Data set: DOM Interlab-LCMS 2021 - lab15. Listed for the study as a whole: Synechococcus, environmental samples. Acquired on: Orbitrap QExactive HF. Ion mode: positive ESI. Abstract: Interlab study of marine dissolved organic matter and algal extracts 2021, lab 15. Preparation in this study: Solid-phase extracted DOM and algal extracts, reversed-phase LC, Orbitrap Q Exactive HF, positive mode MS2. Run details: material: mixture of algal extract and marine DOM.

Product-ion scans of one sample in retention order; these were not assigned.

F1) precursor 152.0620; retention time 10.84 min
Strong: 152.0622
Weak: 70.0565; 79.0546; 86.9014; 96.0895; 102.9181; 106.0738; 109.0654; 110.1049; 115.8647; 124.0761; 124.0841; 137.0601; 140.9690

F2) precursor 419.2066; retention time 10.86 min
Strong: 419.2045
Weak: 93.0702; 119.0858; 137.0460; 145.1013; 187.1119; 197.0959; 199.1119; 211.1117; 227.1069; 253.1226; 285.1483; 299.1274; 309.1489; 327.1590; 359.1450; 359.1824; 387.1784

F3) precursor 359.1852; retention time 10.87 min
Strong: 359.1830
Medium: 299.1639
Weak: 173.0962; 211.1119; 215.1433; 225.1277; 239.1064; 239.1431; 253.1223; 267.1377; 271.1692; 281.1541; 285.1486; 299.1270; 313.1790; 327.1206; 327.1584; 341.1740

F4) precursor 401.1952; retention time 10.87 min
Strong: 401.1943
Weak: 157.1014; 173.0963; 253.1225; 267.1385; 281.1539; 295.1325; 295.1691; 309.1488; 323.1640; 327.1580; 341.1375; 341.1735; 355.1893; 369.1696; 369.2062; 383.1847; 383.2212

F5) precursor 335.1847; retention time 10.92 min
Strong: 335.1835
Weak: 187.1123; 215.1067; 229.1225; 233.1327; 247.1119; 261.1276; 261.1641; 275.1067; 275.1274; 275.1434; 275.1640; 275.1800; 293.1541; 303.1579; 307.1331; 307.1703; 317.1540

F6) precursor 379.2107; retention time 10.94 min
Strong: 379.2099
Weak: 95.0862; 185.0964; 227.1069; 241.1227; 259.1332; 263.1432; 277.1228; 291.1389; 291.1745; 305.1558; 319.1356; 319.1529; 319.1721; 333.1489; 333.1871; 337.1801; 361.1814

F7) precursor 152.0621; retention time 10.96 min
Strong: 152.0624
Weak: 76.0956; 93.0707; 96.0894; 106.9585; 109.1016; 110.1051; 124.0761; 124.0840; 134.1050; 136.1201

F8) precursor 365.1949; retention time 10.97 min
Strong: 365.1937
Weak: 223.1114; 249.1274; 263.1069; 263.1427; 277.1224; 277.1585; 291.1394; 291.1747; 305.1177; 305.1555; 305.1902; 319.1713; 333.1489; 337.1428; 337.1795; 347.1659; 347.2004

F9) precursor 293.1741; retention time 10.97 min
Strong: 293.1727
Weak: 173.0962; 219.1160; 223.1117; 233.1174; 233.1327; 233.1531; 237.1275; 247.1120; 247.1479; 251.1064; 251.1432; 261.1141; 261.1487; 265.1221; 265.1587; 275.1081; 275.1424

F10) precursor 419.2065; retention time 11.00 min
Strong: 419.2047
Weak: 81.0706; 107.0860; 109.0653; 119.0860; 123.0808; 137.0459; 173.0964; 211.1119; 227.1065; 253.1224; 281.1172; 281.1541; 303.3333; 309.1480; 327.1597; 359.1845; 387.1807

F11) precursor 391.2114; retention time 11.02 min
Strong: 391.2097
Weak: 95.0860; 109.0651; 161.0961; 197.1324; 225.1276; 229.1227; 253.1223; 257.1173; 271.1342; 299.1275; 313.1432; 331.1537; 331.1701; 331.1907; 359.1477; 359.1848; 373.1968

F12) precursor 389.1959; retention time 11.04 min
Strong: 389.1942
Weak: 145.1014; 218.1111; 225.1275; 227.1069; 243.1381; 269.1171; 269.1535; 283.1335; 297.1125; 297.1480; 303.3332; 311.1625; 315.1569; 329.1361; 329.1723; 357.1689; 371.1830

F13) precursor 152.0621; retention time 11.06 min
Strong: 152.0622
Weak: 81.0705; 82.0660; 82.0739; 93.0705; 95.0860; 96.0814; 96.0894; 106.0738; 107.0859; 110.0687; 110.1050; 124.0759; 124.0840; 134.1048; 135.1172

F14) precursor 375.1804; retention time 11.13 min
Strong: 375.1787
Weak: 157.1013; 185.0966; 211.1118; 223.1118; 237.1277; 241.1224; 255.1378; 269.1536; 283.1331; 301.1425; 303.3438; 315.1216; 315.1382; 315.1591; 315.1753; 343.1523; 343.1903

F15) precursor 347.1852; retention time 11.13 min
Strong: 347.1830
Weak: 199.1113; 213.1276; 227.1067; 227.1432; 241.1221; 245.1168; 255.1384; 259.1322; 269.1171; 269.1542; 273.1494; 287.1266; 287.1426; 287.1633; 315.1209; 315.1571; 329.1724

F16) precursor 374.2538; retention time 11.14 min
Strong: 70.0659; 109.1014; 135.0807; 145.1016; 200.1152; 226.1313; 240.1467; 254.1629; 256.1424; 270.2790; 303.3273; 303.3485; 314.1454; 314.1782; 342.1408; 342.1750; 356.1932; 356.2212

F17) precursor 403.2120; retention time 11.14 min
Strong: 403.2096
Weak: 95.0861; 119.0858; 135.0805; 147.0806; 223.1119; 255.1381; 269.1536; 283.1326; 311.1640; 325.1449; 325.1795; 343.1533; 367.1519; 371.1237; 371.1479; 371.1849; 385.1983

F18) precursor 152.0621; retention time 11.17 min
Strong: 152.0623
Weak: 81.0706; 82.0740; 93.0705; 95.0503; 95.0863; 96.0895; 110.0610; 110.0688; 110.1051; 111.0446; 124.0760; 124.0840; 124.1204; 129.0551; 134.0681

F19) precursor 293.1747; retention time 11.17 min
Strong: 293.1730
Weak: 173.0960; 197.1326; 215.1070; 219.1381; 223.1118; 233.0963; 233.1174; 233.1327; 233.1538; 237.1274; 247.1478; 251.1068; 251.1434; 261.1490; 265.1226; 265.1587; 275.1437

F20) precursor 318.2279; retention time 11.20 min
Strong: 60.0453; 223.2020; 230.1269; 258.1583; 272.1740; 277.1421; 286.1807; 300.2893; 303.0464; 303.3372
Medium: 95.0861; 118.9337; 172.1201; 215.1436; 226.1318; 282.2794; 286.1141; 303.1359

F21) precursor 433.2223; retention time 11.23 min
Strong: 433.2202
Weak: 95.0862; 109.1017; 121.1018; 133.1013; 149.0964; 159.0807; 161.0962; 171.1173; 173.0963; 175.1118; 197.1327; 213.1280; 263.1433; 267.1378; 281.1543; 295.1699; 401.1973

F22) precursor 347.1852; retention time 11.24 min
Strong: 347.1830
Weak: 157.1014; 173.0963; 185.0958; 199.1116; 209.1321; 213.1280; 227.1068; 241.1223; 255.1385; 259.1323; 269.1534; 273.1476; 287.1278; 287.1630; 315.1194; 315.1577; 329.1714

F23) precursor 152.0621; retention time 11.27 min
Strong: 152.0623
Weak: 52.0136; 81.0707; 82.0739; 95.0860; 96.0814; 96.0894; 106.0737; 107.0861; 110.0602; 110.0686; 110.1050; 111.0446; 123.0445; 124.0477; 124.0841; 124.1204; 134.1049

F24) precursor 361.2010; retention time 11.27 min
Strong: 361.1991
Weak: 157.1014; 159.0803; 217.9116; 227.1067; 227.1433; 241.1228; 255.1383; 269.1180; 269.1537; 283.1334; 283.1700; 301.1430; 301.1772; 303.3324; 329.1379; 329.1741; 343.1885

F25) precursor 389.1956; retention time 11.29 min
Strong: 389.1943
Weak: 95.0862; 121.1015; 145.1015; 173.0963; 187.1120; 195.1173; 199.1120; 209.1330; 269.1176; 269.1538; 271.2829; 297.1488; 311.1642; 329.1719; 357.1680; 371.1860; 371.2231

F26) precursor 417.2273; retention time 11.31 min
Strong: 417.2254
Weak: 109.0653; 135.0802; 159.1172; 161.0964; 175.0752; 195.1169; 199.1119; 269.1176; 297.1486; 303.3449; 325.1438; 339.1958; 357.1683; 357.2058; 385.1635; 385.2018; 399.2165

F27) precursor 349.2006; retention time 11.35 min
Strong: 349.1989
Weak: 173.0961; 187.1119; 201.1278; 229.1229; 243.1380; 247.1480; 261.1275; 275.1431; 289.1219; 289.1429; 289.1591; 289.1797; 293.1543; 307.1692; 321.1493; 321.1848; 331.1688

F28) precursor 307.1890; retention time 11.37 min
Strong: 307.1880
Weak: 95.0861; 187.1117; 233.1171; 233.1320; 247.1115; 247.1328; 247.1485; 251.1068; 261.1638; 265.1222; 265.1589; 275.1275; 275.1638; 279.1380; 279.1746; 289.1216; 289.1588

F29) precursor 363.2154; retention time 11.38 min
Strong: 363.2145
Weak: 95.0860; 119.0858; 225.1273; 271.1329; 275.1435; 289.1591; 303.1406; 303.1758; 317.1536; 321.1485; 321.1851; 331.1529; 331.1888; 335.1635; 335.2010; 345.1479; 345.1855

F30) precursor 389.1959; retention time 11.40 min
Strong: 389.1940
Weak: 95.0861; 119.0859; 133.1013; 173.0962; 185.0962; 187.1118; 195.1166; 241.1222; 269.1540; 297.1486; 303.3303; 311.1639; 329.1376; 329.1717; 357.1687; 371.1828; 371.2221

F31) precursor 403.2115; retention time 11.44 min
Strong: 403.2093
Weak: 95.0860; 109.1015; 119.0858; 133.1013; 161.0961; 213.1273; 255.1374; 269.1535; 271.1904; 271.2827; 283.1331; 283.1691; 297.1483; 325.1799; 343.1903; 371.1474; 371.1854

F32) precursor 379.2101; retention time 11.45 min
Strong: 379.2095
Weak: 107.0861; 119.0860; 157.1014; 159.0806; 159.1172; 171.1171; 199.1117; 235.1117; 277.1585; 291.1744; 305.1533; 305.1907; 319.1333; 319.1711; 333.1848; 337.1801; 361.2159

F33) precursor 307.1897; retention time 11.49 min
Strong: 307.1889
Weak: 95.0861; 145.1016; 219.1170; 233.1329; 247.1121; 247.1333; 247.1485; 251.1428; 261.1279; 261.1631; 265.1225; 265.1588; 275.1641; 279.1382; 279.1749; 289.1591; 289.1799

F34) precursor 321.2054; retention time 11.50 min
Strong: 321.2042
Weak: 109.1016; 173.0960; 187.1121; 201.1269; 219.1379; 233.1323; 247.1479; 261.1274; 261.1482; 261.1641; 275.1429; 275.1793; 279.1381; 289.1434; 289.1799; 293.1529; 303.1747

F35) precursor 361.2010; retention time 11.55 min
Strong: 361.1987
Weak: 159.1166; 203.1061; 217.1221; 223.1112; 227.1067; 241.1579; 245.1169; 255.1374; 269.1166; 269.1533; 283.1323; 283.1689; 301.1422; 301.1587; 301.1794; 329.1734; 343.1868

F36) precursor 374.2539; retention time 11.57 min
Strong: 107.0861; 109.1018; 121.1012; 159.0806; 171.1167; 197.0957; 255.2321; 282.2799; 303.3383; 314.1820; 342.2068; 356.1901; 356.2252
Medium: 81.0705; 119.0859; 133.1012; 191.9279; 342.1762

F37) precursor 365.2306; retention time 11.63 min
Strong: 365.2310
Weak: 81.0706; 95.0863; 109.1018; 133.1014; 263.1432; 277.1588; 291.1377; 303.3369; 305.1177; 305.1545; 305.1913; 319.1700; 323.1649; 333.1489; 337.1800; 347.1645; 347.2022

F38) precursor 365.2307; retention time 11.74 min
Strong: 365.2310
Weak: 119.0859; 121.1016; 133.1016; 159.0807; 249.1280; 263.1427; 277.1230; 277.1586; 291.1385; 291.1748; 305.1550; 305.1914; 333.1488; 333.1861; 337.1802; 347.1668; 347.2025

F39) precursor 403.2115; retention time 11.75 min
Strong: 403.2096
Weak: 95.0861; 109.1017; 119.0859; 123.0556; 133.1013; 145.1011; 147.0806; 159.0806; 159.1168; 173.0960; 199.1120; 209.1324; 293.1534; 311.1638; 371.1853; 385.2011; 385.2363

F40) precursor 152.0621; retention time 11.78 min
Strong: 152.0622
Weak: 52.8989; 81.0705; 82.0739; 96.0894; 110.0685; 110.1051; 124.0761; 124.0840

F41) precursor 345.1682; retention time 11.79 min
Strong: 345.1676
Weak: 107.0859; 121.1014; 187.1120; 211.1117; 211.1481; 217.8965; 225.1275; 253.1225; 271.1333; 271.1693; 285.1487; 285.1849; 299.2002; 303.3324; 313.1435; 313.1797; 327.1945

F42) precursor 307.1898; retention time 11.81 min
Strong: 307.1884
Weak: 81.0706; 95.0861; 233.1324; 237.1277; 247.1117; 247.1482; 251.1065; 261.1636; 265.1223; 265.1589; 275.2008; 279.1384; 279.1747; 279.1954; 289.1586; 289.1796; 289.2145

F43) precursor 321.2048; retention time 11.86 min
Strong: 321.2040
Weak: 81.0706; 95.0860; 109.1017; 187.1117; 233.1326; 247.1112; 247.1482; 261.1273; 261.1485; 261.1640; 261.1847; 279.1381; 289.1796; 293.1536; 293.1900; 303.1748; 303.1956

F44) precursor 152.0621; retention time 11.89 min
Strong: 152.0622
Weak: 81.0705; 82.0738; 92.0427; 92.0580; 95.0861; 96.0529; 96.0894; 108.0892; 109.1016; 110.0604; 110.1049; 124.0758; 124.0838; 124.1206; 134.0595; 134.1049; 137.0600

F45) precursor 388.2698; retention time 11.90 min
Strong: 61.9410; 63.0337; 136.0443; 148.0760; 234.2719; 303.3335; 328.1966; 329.2939; 356.1877; 359.3745
Medium: 61.0206; 109.8721

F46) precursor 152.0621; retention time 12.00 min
Strong: 152.0622
Weak: 65.9279; 67.0548; 81.0706; 82.0738; 95.0860; 96.0534; 96.0894; 108.0891; 110.0685; 110.1050; 111.0809; 124.0759; 124.0840; 124.1123; 124.1203

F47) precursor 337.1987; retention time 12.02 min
Strong: 337.1971
Weak: 81.0703; 93.0703; 95.0858; 121.1014; 221.1321; 249.1269; 249.1629; 263.1419; 263.1782; 277.1214; 277.1576; 281.1526; 291.1729; 295.1682; 309.1479; 309.1833; 319.1682

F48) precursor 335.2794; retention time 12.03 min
Strong: 95.0862; 107.0859; 109.1015; 121.1014; 131.0857; 159.1169; 173.0963; 233.1326; 247.1481; 261.1277; 275.1065; 275.1431; 275.1796; 275.2004; 293.1533; 303.1956; 307.1691; 317.2112

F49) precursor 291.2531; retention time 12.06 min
Strong: 81.0705; 93.0705; 95.0860; 107.0861; 119.0859; 121.1015; 135.1170; 149.1328; 249.1274; 263.1433; 273.1850
Medium: 69.0706; 109.1017; 133.1012; 147.1171; 171.1172; 175.1119; 231.1380

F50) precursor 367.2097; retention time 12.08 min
Strong: 367.2094
Weak: 81.0705; 89.0351; 107.0859; 145.1013; 183.0630; 197.0787; 237.1274; 265.1587; 279.1376; 279.1743; 293.1531; 293.1904; 303.3346; 307.1704; 307.2056; 349.1797; 349.2164

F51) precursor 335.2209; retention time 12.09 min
Strong: 335.2199
Weak: 81.0706; 95.0861; 107.0862; 109.1016; 121.1015; 133.1013; 135.1171; 145.1013; 261.1638; 275.1432; 275.1796; 275.2005; 289.1589; 303.1949; 307.2268; 317.1900; 317.2112

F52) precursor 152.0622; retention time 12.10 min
Strong: 152.0623
Weak: 63.0405; 68.0583; 81.0705; 82.0739; 92.0585; 95.0860; 96.0813; 96.0895; 106.0738; 110.0605; 110.0686; 110.1050; 124.0761; 124.1126; 124.1208; 137.8772

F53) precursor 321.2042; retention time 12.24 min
Strong: 321.2037
Weak: 69.0706; 81.0705; 93.0703; 95.0861; 107.0860; 109.1016; 121.1014; 233.1326; 247.1478; 261.1275; 261.1639; 275.1794; 279.1745; 293.1534; 303.1747; 303.2315; 303.3423

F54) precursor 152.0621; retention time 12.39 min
Strong: 152.0619
Weak: 67.0549; 81.0704; 82.0738; 95.0860; 96.0892; 106.0735; 107.0858; 108.0892; 109.0647; 109.1014; 110.0603; 110.1048; 111.0809; 124.0356; 124.0759; 124.0837; 134.1048

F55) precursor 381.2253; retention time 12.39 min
Strong: 381.2253
Weak: 81.0705; 95.0860; 109.1017; 119.0860; 129.0480; 145.0429; 183.0632; 225.1274; 303.3392; 307.1700; 321.1485; 321.1855; 321.2226; 349.1801; 363.1949; 363.2320; 363.3194

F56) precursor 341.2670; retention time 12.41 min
Strong: 341.2665
Weak: 81.0705; 119.0858; 121.1015; 169.1014; 171.1163; 211.1117; 211.1481; 213.1274; 267.1381; 267.1742; 281.1540; 281.1899; 295.1690; 303.3378; 309.1486; 309.1855; 323.1994

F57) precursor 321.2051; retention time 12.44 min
Strong: 321.2045
Weak: 81.0706; 83.0862; 95.0861; 109.1018; 119.0860; 121.1016; 123.1173; 135.1174; 147.1172; 247.1485; 261.1274; 261.1641; 279.1382; 289.1799; 293.1539; 303.1749; 303.2305

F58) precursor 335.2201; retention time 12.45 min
Strong: 335.2177
Weak: 67.0547; 69.0706; 81.0705; 93.0706; 95.0862; 107.0861; 109.1017; 121.1016; 123.1167; 133.1016; 145.1012; 275.1429; 275.1783; 303.1943; 303.3413; 307.1672; 317.2476

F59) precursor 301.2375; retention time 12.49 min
Strong: 119.0858; 121.1014; 133.1013; 145.1013; 157.1015; 159.1171; 165.9779; 171.1169; 173.1326; 185.1327; 199.1117; 213.1273; 227.1431; 241.1226; 241.1587; 269.1536; 283.1694; 286.1356

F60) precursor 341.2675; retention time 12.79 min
Strong: 341.2667
Weak: 93.0705; 95.0861; 133.1014; 145.1014; 159.1169; 171.1169; 173.1326; 185.1326; 197.1329; 199.1481; 211.1481; 267.1381; 267.1747; 281.1543; 281.1898; 309.1856; 323.2372

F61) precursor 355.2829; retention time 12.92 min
Strong: 91.0580; 285.0098; 355.2823
Medium: 114.0737; 268.9785; 303.0204
Weak: 73.0475

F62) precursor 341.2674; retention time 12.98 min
Strong: 341.2668
Weak: 81.0705; 90.0557; 95.0860; 109.1018; 121.1015; 145.1015; 147.1171; 157.1013; 159.1171; 171.1171; 173.1327; 218.8513; 225.1277; 239.1432; 267.1744; 303.3285; 309.1855

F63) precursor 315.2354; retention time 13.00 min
Strong: 315.2341
Weak: 69.0706; 81.0705; 83.0862; 95.0861; 97.1018; 107.0860; 109.1017; 121.1015; 133.1015; 135.1171; 147.1170; 159.1168; 161.1326; 173.1328; 217.1955; 235.2058; 283.2079

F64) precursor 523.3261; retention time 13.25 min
Strong: 523.3280
Medium: 67.0548; 68.9520; 81.0707; 91.0006; 95.0861; 133.0957; 219.8015; 231.9414; 271.8860; 303.3461; 346.1079; 370.3705; 372.1436; 372.4200; 373.7734; 510.5603; 514.3456

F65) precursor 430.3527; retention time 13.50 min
Strong: 360.0286
Medium: 91.0579; 114.0737; 167.0555; 168.0551; 303.3303; 343.9968; 359.0280
Weak: 92.0576; 147.1166; 149.0450; 171.0138; 189.7697; 219.0638; 303.3514; 342.9979; 361.0262; 398.2699

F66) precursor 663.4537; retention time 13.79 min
Strong: 439.2032; 495.2655; 551.3284
Medium: 327.0783; 383.1404; 607.3903; 663.4527
Weak: 57.0706

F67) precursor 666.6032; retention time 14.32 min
Strong: 171.0140
Medium: 155.0191; 194.0301; 391.3060; 643.5873
Weak: 178.0353

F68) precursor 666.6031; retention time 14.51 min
Strong: 171.0140
Medium: 155.0191; 194.0299; 391.3059; 643.5875
Weak: 153.0039; 178.0347; 218.0996; 303.3411

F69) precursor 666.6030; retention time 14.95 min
Strong: 171.0140
Medium: 155.0191; 194.0301; 391.3055; 643.5872
Weak: 178.0351; 303.3450; 407.3007

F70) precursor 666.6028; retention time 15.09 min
Strong: 171.0140
Medium: 155.0191; 194.0300; 391.3057; 643.5885
Weak: 178.0350

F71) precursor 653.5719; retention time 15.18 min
Strong: 653.5720
Medium: 169.0351; 171.0142; 185.0299
Weak: 51.0316; 60.9860; 81.0660; 86.9168; 113.9172; 155.0194; 167.0195; 303.3312; 303.3486; 579.2573; 595.2940; 648.0912

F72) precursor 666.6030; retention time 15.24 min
Strong: 171.0141
Medium: 155.0191; 194.0301; 391.3062; 643.5876
Weak: 153.0034; 178.0351

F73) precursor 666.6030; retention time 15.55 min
Strong: 171.0141
Medium: 155.0192; 194.0304; 391.3061; 643.5872
Weak: 178.0351

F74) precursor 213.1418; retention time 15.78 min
Strong: 213.1416
Medium: 145.0428; 195.1312
Weak: 129.0480; 131.0272; 147.0222; 179.0999; 197.1105
